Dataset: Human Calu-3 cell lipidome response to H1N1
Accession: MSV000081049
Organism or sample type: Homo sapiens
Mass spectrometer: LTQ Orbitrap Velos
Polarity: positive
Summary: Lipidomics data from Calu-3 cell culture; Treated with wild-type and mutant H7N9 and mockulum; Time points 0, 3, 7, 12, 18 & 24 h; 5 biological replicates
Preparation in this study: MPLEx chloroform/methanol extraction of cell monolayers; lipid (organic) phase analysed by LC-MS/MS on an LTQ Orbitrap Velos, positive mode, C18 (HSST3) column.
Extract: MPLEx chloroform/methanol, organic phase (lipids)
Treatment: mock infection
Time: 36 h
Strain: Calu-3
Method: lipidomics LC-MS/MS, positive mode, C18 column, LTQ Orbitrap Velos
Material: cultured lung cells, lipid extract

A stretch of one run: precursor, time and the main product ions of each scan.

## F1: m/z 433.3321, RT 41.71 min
mass/charge: 98.9843 149.0233 210.9499 208.9527
RelativeIntensity: 100 17 12 9

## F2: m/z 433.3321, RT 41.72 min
mass/charge: 321.0137 323.0558 376.9113 322.2624 345.0685 319.0298 211.0369 324.1059 334.0108 208.9570 121.0259 351.3448
RelativeIntensity: 100 96 18 16 14 11 8 7 7 7 6 6

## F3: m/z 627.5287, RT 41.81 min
mass/charge: 340.3261 341.2549 339.2533 627.5358 345.2376 271.1335 270.2845 269.2884 204.1251 609.5371 186.9580 265.2946 394.2800 266.2195 543.4288 321.3223 553.6808 185.1074
RelativeIntensity: 100 86 69 36 20 8 7 5 4 4 4 4 4 3 3 3 3 3

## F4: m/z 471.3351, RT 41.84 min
mass/charge: 471.3346 330.1755 329.1720 331.1783 171.0054 172.0085 189.0157 411.3174 202.7984 379.9023 372.8778 301.7354 186.9191
RelativeIntensity: 100 25 13 10 5 3 2 2 1 1 1 1 1

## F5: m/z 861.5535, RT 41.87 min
mass/charge: 843.6296 844.5293 570.1154 505.2949 831.2982 681.2888 531.8445 711.3877 526.1434 619.5071 823.6074 846.1732 775.6044 299.2625 577.7087 817.7913 601.6389 787.6000
RelativeIntensity: 100 42 26 26 19 19 19 19 19 18 16 16 16 16 15 14 14 14

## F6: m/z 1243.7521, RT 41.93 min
mass/charge: 1225.8018 1183.7511 961.5581 892.1411 909.6484 294.1694 1000.1317 797.5907 1090.6589 1200.1676 1019.4821 874.0072 499.0589 656.2032 1055.7285 913.5258 1154.5054 1188.4308
RelativeIntensity: 100 45 26 24 24 21 19 16 16 15 14 14 14 14 14 14 13 10

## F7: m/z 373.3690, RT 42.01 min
mass/charge: 355.3526 93.0980 209.1071 356.2246 314.2594 329.2540 261.9280 246.1562 299.3321 263.1378 284.8640 345.3860 125.1481 169.1816 363.1341 186.9934 346.3157 227.0602
RelativeIntensity: 100 82 47 43 27 15 14 13 12 12 10 10 9 9 8 8 8 6

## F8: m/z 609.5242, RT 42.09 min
mass/charge: 281.2657 225.2015 355.1306 367.3318 169.1584 293.2020 369.3604 253.0500 145.1214 183.1810 154.0816 141.1575 477.3466 591.9062 235.1948 295.1865 209.2659 247.1057
RelativeIntensity: 100 61 32 26 24 24 19 11 11 10 10 9 8 8 8 8 8 8

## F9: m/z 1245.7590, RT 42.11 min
mass/charge: 1245.7616 1227.8088 921.6354 954.5382 1186.5679 617.2707 973.4116 1213.9624 1173.5084 705.3624 859.5974 920.6367 1189.7102 892.5210 841.3212 1053.7024 940.4060 1007.0498
RelativeIntensity: 100 98 95 92 73 55 44 41 39 33 33 33 28 28 27 27 26 25

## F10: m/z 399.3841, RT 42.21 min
mass/charge: 299.1433 381.4265 255.2659 199.1430 273.2713 382.3348 363.2370 129.0261 364.1169 111.1467 153.0916 299.9087 296.2137 285.1934 169.1964 340.2512 99.1258 185.1999
RelativeIntensity: 100 18 15 8 7 6 5 5 4 3 3 3 3 3 3 3 3 3

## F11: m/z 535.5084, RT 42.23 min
mass/charge: 517.2392 281.2471 475.8938 295.2829 474.8672 518.1808 225.0499 473.7176 499.2875 243.1428 493.1136 184.0605 526.1949 415.7633 237.2080 492.1364 519.0369 477.0980
RelativeIntensity: 100 78 47 33 32 29 22 18 16 15 15 13 13 12 11 11 10 10

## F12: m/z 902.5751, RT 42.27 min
mass/charge: 844.7926 884.7096 843.3927 660.7074 641.5083 643.7507 815.7261 798.3922 716.3983 585.1759 589.3644 621.7444 813.4066 631.2190 300.9925 817.4904 842.2150 866.6467
RelativeIntensity: 100 58 35 28 20 20 19 19 16 15 14 14 13 12 12 12 11 11

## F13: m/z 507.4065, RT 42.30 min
mass/charge: 489.3898 271.0544 476.9649 348.7379 450.1204 268.1758 490.7776 437.3817 422.9811 391.4520 475.4484 253.1673 283.0943 224.9392 387.4143 250.2352 480.2669 345.0413
RelativeIntensity: 100 95 54 39 39 34 33 27 25 24 18 18 16 16 16 14 14 13

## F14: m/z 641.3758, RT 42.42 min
mass/charge: 517.5028 623.5459 598.5060 624.4046 597.6098 329.2820 584.4227 581.6024 543.4178 186.0776 497.4704 563.5013 553.5822 287.2268 583.6030 357.2126 523.5927 468.2829
RelativeIntensity: 100 69 60 38 28 23 23 21 20 18 14 13 12 12 12 12 11 11

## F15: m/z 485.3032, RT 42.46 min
mass/charge: 468.5044 429.3445 416.7402 411.4537 397.4424 392.8721 440.2166 477.1712 408.1711 424.4227 442.5229 302.1443 279.2888 445.4732 227.2697 425.6633 283.2257 329.3813
RelativeIntensity: 100 62 40 34 25 24 24 23 23 23 23 19 16 16 14 14 13 12

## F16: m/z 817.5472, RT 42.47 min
mass/charge: 184.0730 283.0190 461.1987 185.0771 198.9743 463.2181 535.5004 219.1741 222.1676 459.1580 162.1042 656.8801 428.3759 414.0696 747.4202 616.1205 486.6712 655.9444
RelativeIntensity: 100 55 16 14 13 13 11 8 6 6 6 5 5 5 5 5 5 5

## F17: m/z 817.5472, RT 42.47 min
mass/charge: 461.6561 463.3899 652.5729 675.4554 806.1294 758.2183 749.1272 581.5284 198.9363 283.0512 542.4003 636.6396 609.5583 575.5204 451.3203 535.4199 514.3774 634.5176
RelativeIntensity: 100 87 86 68 64 41 31 26 25 23 23 22 22 20 19 18 17 12

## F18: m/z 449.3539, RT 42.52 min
mass/charge: 291.1375 290.1154 141.0687 289.1511 142.0914 309.2237 308.2213 143.1477 99.1381 307.2073 431.3504 150.0556 148.9790
RelativeIntensity: 100 96 48 37 37 14 13 10 10 6 5 3 3

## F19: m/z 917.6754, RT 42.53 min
mass/charge: 470.3051 469.3341 471.3161 899.6019 611.2687 657.4322 286.9599 675.5347 830.5828 857.6274 885.6191 363.2713 569.2644 900.4526
RelativeIntensity: 100 61 46 7 7 6 5 3 3 3 3 2 2 2

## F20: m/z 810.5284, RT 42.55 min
mass/charge: 751.5914 792.5480 626.4833 630.2713 657.6659 505.2661 412.0321 295.1719 642.3241 790.2671 184.1457 526.9587 563.2802 666.7787 542.4312 731.4742 625.6107 748.9325
RelativeIntensity: 100 45 33 29 20 20 16 16 16 15 14 12 11 11 11 10 10 9

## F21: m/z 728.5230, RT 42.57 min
mass/charge: 183.9890 711.5012 669.4781 185.0704 710.6616 670.4479 565.7029 687.3706
RelativeIntensity: 100 6 4 3 2 2 2 2

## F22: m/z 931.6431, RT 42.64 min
mass/charge: 286.9898 287.9931 184.0727 288.9909 365.6610 564.7454 540.6747 150.8058 379.1373 186.0483 367.2470 734.2551 589.8369 642.8687
RelativeIntensity: 100 16 11 9 6 6 5 5 5 5 5 5 4 4

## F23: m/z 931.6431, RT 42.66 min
mass/charge: 286.9622 671.6558 689.4828 913.9509 913.2788 287.9447 769.5460 731.4722 914.6913 349.2472 901.4733 782.4175 675.0562 846.8020 771.4071 871.5188 685.8676 268.8761
RelativeIntensity: 100 54 29 29 29 23 20 13 12 12 11 9 9 9 8 7 7 7

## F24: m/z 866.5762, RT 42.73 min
mass/charge: 807.5499 763.4092 699.5972 723.6918 824.5044 511.2817 308.2166 287.0109 806.5800 686.3900 264.2700 602.4175 840.3745 848.6106 822.7670 430.0349 498.1335 768.8602
RelativeIntensity: 100 67 66 47 47 46 45 43 39 35 35 33 33 31 31 29 27 27

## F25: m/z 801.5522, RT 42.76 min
mass/charge: 783.5819 184.1588 743.5032 742.5502 784.5713 603.3148 306.1192 681.5155 518.6049 703.5309 769.7761 497.3192 702.7954 450.3763 766.4847 741.5291 446.3597 219.1401
RelativeIntensity: 100 53 47 44 42 25 22 19 16 15 15 15 14 13 13 12 12 11

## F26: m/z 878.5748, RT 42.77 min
mass/charge: 819.6779 791.5400 860.6643 286.9647 861.6625 660.5444 666.5908 579.3368 755.8892 595.4213 790.5625 766.4325 700.5552 802.5430 574.1928 793.5399 499.2209 734.9283
RelativeIntensity: 100 99 87 53 52 31 31 26 21 19 14 14 14 14 13 12 12 11

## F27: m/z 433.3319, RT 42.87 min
mass/charge: 98.9843 210.9500 208.9530 320.9187 322.9158 212.9469 149.0231
RelativeIntensity: 100 33 24 6 4 4 3

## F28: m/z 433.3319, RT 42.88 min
mass/charge: 321.1061 321.8956 323.0091 275.1490 289.1382 387.4696 392.3065 351.2262 379.3882 141.1799 219.0228
RelativeIntensity: 100 64 63 61 48 43 23 16 15 12 12

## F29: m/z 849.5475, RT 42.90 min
mass/charge: 831.5123 790.6154 751.6117 761.5787 669.5630 664.4470 810.9153 832.4742 700.7203 769.9248 479.4445 764.5164 839.9070 730.4836 775.2275 666.4407 398.1114 813.4182
RelativeIntensity: 100 62 61 39 35 33 32 32 31 29 26 26 25 20 20 20 20 19

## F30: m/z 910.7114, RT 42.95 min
mass/charge: 283.0187 184.0731 284.0217 628.5334 285.0232 650.5146 265.0069 615.8481 631.5698 591.1609 445.1112 459.0129 360.6890 254.0006 123.8811 458.0197 117.0608 819.4622
RelativeIntensity: 100 19 16 12 5 5 5 5 4 4 4 4 4 4 4 3 3 3
